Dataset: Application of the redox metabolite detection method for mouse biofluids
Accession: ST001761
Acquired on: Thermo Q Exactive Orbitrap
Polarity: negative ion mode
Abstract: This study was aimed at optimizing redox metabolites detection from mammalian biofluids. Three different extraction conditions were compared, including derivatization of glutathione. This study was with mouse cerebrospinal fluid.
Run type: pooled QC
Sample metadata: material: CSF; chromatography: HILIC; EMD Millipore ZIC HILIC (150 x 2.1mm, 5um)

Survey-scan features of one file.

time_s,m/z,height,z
247,234.986,1.3e6,-
247,189.980,1.3e6,-
247,286.973,1.1e6,-
247,151.994,1.1e6,-
247,189.992,1.1e6,-
247,87.997,1.0e6,-
249,231.991,2.3e7,1
249,107.992,9.6e6,-
249,205.987,9.0e6,-
249,244.974,5.3e6,-
249,217.988,4.1e6,-
249,151.982,3.4e6,-
249,229.999,2.0e6,-
249,241.975,1.5e6,-
249,228.997,1.3e6,-
249,94.996,1.3e6,-
249,262.978,9.5e5,-
249,202.014,9.3e5,-
250,87.885,3.0e6,-
250,258.029,1.7e6,-
250,258.091,1.4e6,-
250,281.249,1.4e6,-
252,394.967,1.2e9,1
252,790.945,9.3e7,1
252,321.986,2.3e6,-
252,87.884,2.2e6,-
252,98.743,2.2e6,-
252,307.004,1.4e6,-
252,153.989,1.2e6,-
252,395.940,8.4e5,-
253,257.956,1.4e6,-
253,257.935,1.2e6,-
253,381.983,8.8e5,-
253,197.977,8.0e5,-
255,75.009,1.7e6,-
255,258.033,8.1e5,-
256,812.925,1.8e6,-
256,257.951,9.5e5,-
256,227.202,9.0e5,-
258,199.171,7.6e5,-
258,258.012,7.3e5,-
261,94.981,2.5e6,-
262,143.108,7.8e5,-
268,94.981,2.7e6,-
268,382.966,7.3e5,-
269,350.010,7.2e5,1
272,91.022,9.9e5,-
278,94.981,2.8e6,-
278,110.991,1.6e6,-
278,122.991,1.4e6,-
280,272.003,3.8e6,1
280,269.039,9.3e5,1
281,228.013,8.5e6,1
281,362.994,1.1e7,1
281,275.014,9.9e6,1
281,758.971,2.6e6,1
281,198.015,2.1e6,-
281,245.016,1.1e6,1
281,135.971,1.1e6,-
293,110.991,1.2e6,-
296,174.099,7.6e5,-
298,157.124,9.3e5,1
299,94.981,3.0e6,-
301,143.108,8.7e5,-
301,135.971,8.3e5,-
302,138.986,7.0e6,-
302,89.025,6.3e6,-
302,110.991,1.2e6,-
307,129.020,1.3e6,-
308,135.971,9.6e5,-
312,89.025,1.7e7,-
318,129.020,1.6e6,-
320,89.025,1.8e7,1
321,394.994,1.4e6,1
323,426.939,1.7e6,1
323,394.946,1.2e6,-
326,89.025,1.9e7,-
326,129.020,1.6e6,-
329,394.966,1.6e8,1
329,89.025,1.8e7,-
329,306.986,1.2e7,1
329,790.944,8.6e6,1
329,229.987,4.0e6,1
329,350.976,1.4e6,1
329,178.993,9.5e5,-
330,426.938,2.1e6,1
330,260.994,9.0e5,1
333,89.025,1.7e7,-
333,200.021,7.4e5,-
335,157.124,8.1e5,-
338,394.966,1.5e8,1
338,306.986,1.1e7,1
338,790.942,8.4e6,-
338,426.938,2.6e6,1
338,792.940,2.0e6,-
338,187.042,1.5e6,-
338,135.971,1.0e6,-
338,260.993,9.5e5,1
338,148.994,7.4e5,1
341,129.020,1.7e6,-
341,94.981,1.4e6,-
342,89.025,1.5e7,-
344,395.970,1.6e7,-
344,306.987,6.7e6,-
344,790.945,5.1e6,1
344,138.986,2.2e6,-
344,426.939,1.7e6,-
344,394.940,1.4e6,1
344,394.988,1.3e6,-
344,397.965,1.2e6,1
351,394.968,7.2e7,1
351,306.987,4.9e6,1
351,426.940,1.3e6,1
351,135.972,1.1e6,-
353,89.025,5.1e6,-
353,94.981,9.3e5,-
357,790.944,3.2e6,1
357,138.987,1.2e6,-
357,157.124,8.3e5,-
359,394.967,7.6e7,1
359,306.986,5.2e6,1
359,426.939,1.3e6,1
359,129.020,4.4e6,1
359,173.010,2.4e6,-
359,147.030,9.1e5,-
363,254.017,9.8e5,1
363,157.124,7.7e5,-
365,135.972,1.1e6,-
366,142.999,1.0e6,-
369,364.994,1.7e7,1
371,173.010,3.8e6,-
371,274.002,2.4e6,1
371,128.036,1.4e6,1
371,233.032,1.3e6,1
372,111.010,1.3e6,-
372,142.999,1.2e6,1
372,157.124,8.4e5,-
374,147.031,2.2e6,1
374,190.037,1.2e6,1
374,99.009,9.0e5,1
374,347.028,8.8e5,1
374,143.108,8.6e5,-
374,85.030,8.0e5,-
375,129.020,7.8e6,-
375,112.989,8.8e5,-
377,426.939,1.2e6,1
377,394.967,7.5e7,1
377,257.983,1.2e7,1
377,306.987,5.2e6,1
377,790.945,2.7e6,-
377,94.981,2.3e6,-
377,138.987,1.7e6,-
377,169.993,1.3e6,-
377,229.988,1.2e6,1
377,135.972,1.1e6,1
377,520.966,8.8e5,1
380,124.992,9.7e6,-
380,154.999,1.5e6,1
380,169.015,7.2e5,1
381,317.021,8.9e5,1
383,394.969,3.3e7,1
383,257.983,4.8e6,1
383,306.988,2.5e6,1
383,520.968,1.5e6,1
383,187.026,1.1e7,1
384,147.030,1.5e6,-
386,94.981,2.6e6,-
386,143.108,8.4e5,-
386,157.124,7.8e5,-
389,394.968,8.5e7,1
389,306.987,6.6e6,1
389,520.966,1.4e6,1
389,426.940,1.2e6,1
389,257.983,1.5e7,1
389,153.998,5.5e6,-
389,790.946,3.2e6,-
389,138.987,1.9e6,-
389,152.990,1.8e6,1
389,229.988,1.4e6,-
389,169.993,1.3e6,-
389,350.977,7.2e5,1
392,91.022,8.4e5,-
396,394.966,4.6e7,1
396,257.982,6.5e6,1
396,306.986,3.3e6,1
396,790.943,1.3e6,-
396,138.986,9.0e5,-
396,169.992,7.3e5,-
401,75.009,8.3e5,1
401,163.062,7.2e5,1
402,129.020,7.0e6,1
404,191.020,8.8e6,1
408,394.966,2.2e7,1
408,257.982,2.9e6,1
408,306.986,1.5e6,1
410,94.981,2.6e6,-
410,91.022,8.9e5,-
415,89.025,7.3e5,-
416,394.966,1.6e7,1
416,306.986,1.1e6,-
418,219.176,1.9e6,-
422,394.966,1.9e7,1
422,257.982,1.8e6,1
422,306.986,1.4e6,1
428,394.966,2.1e7,1
428,257.982,1.7e6,1
428,306.986,1.5e6,1
430,91.022,8.8e5,1
435,394.966,1.0e7,1
436,105.019,6.6e6,-
436,257.982,8.7e5,1
442,105.020,7.4e6,1
442,94.981,2.6e6,-
442,219.032,1.5e6,1
443,394.966,6.9e6,-
445,206.031,8.9e5,-
446,91.022,8.6e5,-
448,143.108,7.7e5,-
450,394.966,2.5e7,1
450,365.994,2.3e6,1
450,306.986,1.8e6,1
451,257.982,2.4e6,1
451,790.944,7.6e5,-
454,91.022,9.0e5,-
457,190.036,1.2e6,1
457,130.015,1.0e6,1
458,270.947,1.6e6,1
461,91.022,8.2e5,-
461,143.108,7.5e5,-
463,94.981,2.6e6,-
464,135.971,7.4e5,-
465,394.966,2.9e7,1
465,306.986,2.2e6,1
465,257.982,2.1e6,1
466,790.943,8.9e5,1
469,143.109,7.7e5,-
470,355.054,9.5e5,1
472,173.010,3.6e6,1
472,142.999,8.8e5,-
473,394.967,1.9e7,1
473,335.044,3.3e6,1
473,306.986,1.4e6,1
473,257.982,1.1e6,1
473,334.048,9.0e5,-
475,307.050,6.0e6,1
475,103.004,5.3e6,-
475,228.995,1.7e6,-
476,135.031,6.1e7,1
476,163.025,2.0e7,1
476,145.015,4.8e6,-
476,165.041,2.7e6,-
476,96.970,1.4e6,-
476,89.025,7.6e5,-
478,306.054,1.4e6,-
481,145.016,1.1e7,1
481,94.982,2.4e6,-
481,129.021,2.0e6,-
481,96.971,1.7e6,-
481,197.809,1.1e6,-
482,394.970,7.5e6,1
482,135.031,1.1e8,1
482,165.042,3.6e6,1
484,279.055,2.8e7,1
484,278.059,7.0e6,-
484,226.998,5.0e6,-
484,94.982,2.2e6,-
484,327.060,1.7e6,1
484,89.025,1.1e6,-
484,309.066,7.9e5,1
484,208.987,7.8e5,-
485,145.016,1.9e7,1
485,227.000,4.2e6,-
485,135.036,3.0e6,1
485,147.031,1.0e6,-
485,135.040,1.0e6,-
488,293.052,7.5e5,1
488,91.023,8.3e5,-
488,143.000,7.0e5,-
489,394.968,5.4e6,1
489,281.053,1.4e6,1
490,145.015,2.5e7,1
490,137.035,1.1e6,-
490,115.004,7.7e5,1
491,94.981,2.5e6,-
494,135.034,1.0e6,-
497,394.967,2.8e7,1
497,306.987,2.1e6,1
497,257.983,1.7e6,1
497,135.972,1.1e6,-
499,145.018,1.1e6,-
505,257.983,1.0e6,1
508,174.042,1.9e6,-
508,91.022,9.0e5,-
508,135.972,8.2e5,-
508,99.009,7.0e5,-
509,129.020,3.3e6,-
512,394.967,4.4e7,1
512,257.983,3.1e6,1
512,306.987,3.0e6,1
512,790.946,1.3e6,-
512,157.124,7.5e5,-
512,426.939,7.5e5,1
514,147.031,1.9e6,-
514,111.009,8.2e5,-
518,145.015,2.8e6,1
520,394.967,2.6e7,1
520,135.030,3.6e6,-
520,306.986,1.8e6,1
520,257.982,1.6e6,1
520,99.009,7.4e5,1
523,165.041,4.8e6,1
523,129.020,3.9e6,-
523,439.150,1.1e6,1
523,101.025,7.9e5,1
524,394.967,4.6e7,1
524,306.986,3.4e6,1
524,257.982,2.4e6,1
524,279.054,7.2e5,-
524,135.971,9.3e5,-
524,87.009,8.3e5,-
527,147.030,2.8e6,1
529,91.022,8.5e5,-
530,394.967,9.4e7,1
530,306.986,6.6e6,1
530,257.982,5.6e6,1
530,153.997,5.6e6,-
530,571.000,1.2e6,1
530,426.939,1.2e6,1
530,152.989,1.1e6,-
530,135.971,1.0e6,-
530,169.992,9.4e5,-
530,138.986,7.4e5,-
532,94.981,2.8e6,-
533,367.053,4.7e6,1
533,115.004,1.0e7,-
536,375.039,1.8e6,-
536,257.982,1.5e6,1
536,385.064,1.2e6,-
536,101.025,1.0e6,-
536,143.108,7.9e5,-
536,157.124,7.6e5,-
537,394.967,2.7e7,1
537,306.986,1.8e6,1
537,571.000,1.2e6,1
538,209.031,1.3e6,-
539,71.014,9.0e5,-
541,174.018,4.6e6,-
544,175.012,1.4e6,-
544,253.003,1.3e6,-
544,71.014,1.1e6,-
545,359.044,1.9e7,1
545,373.040,5.5e6,1
545,358.048,4.6e6,-
545,394.966,6.5e7,1
545,306.986,4.9e6,1
545,352.061,3.9e6,-
545,571.000,2.6e6,1
545,257.982,1.4e6,1
545,375.004,8.5e5,1
545,426.939,7.9e5,-
545,112.988,7.2e5,-
547,175.025,1.2e9,1
547,113.025,2.5e6,-
547,85.030,8.2e5,-
548,351.058,2.9e7,-
548,115.004,3.5e7,1
548,186.005,9.6e6,1
548,127.004,1.9e6,-
548,353.063,9.8e5,1
548,571.056,8.0e5,1
550,175.018,7.4e6,-
550,175.086,1.2e6,-
550,99.009,1.0e6,-
551,362.038,3.1e6,-
551,406.010,7.0e5,-
552,394.966,3.7e7,1
552,306.986,2.5e6,1
552,257.982,1.4e6,1
552,570.999,1.4e6,1
553,114.020,2.2e6,-
553,111.009,8.7e5,-
553,175.001,8.6e5,-
553,175.089,8.1e5,-
559,145.062,4.5e6,1
559,570.999,7.5e5,1
560,394.966,1.6e7,1
560,306.986,1.2e6,1
560,94.981,2.7e6,-
560,277.944,8.4e5,-
561,147.030,2.5e6,-
564,91.022,8.3e5,-
569,394.967,1.9e7,1
569,306.986,1.2e6,1
570,91.022,8.8e5,-
575,394.966,9.8e7,1
575,306.986,8.0e6,1
575,153.997,6.5e6,1
575,257.982,5.1e6,1
575,94.981,2.8e6,-
575,570.999,2.2e6,1
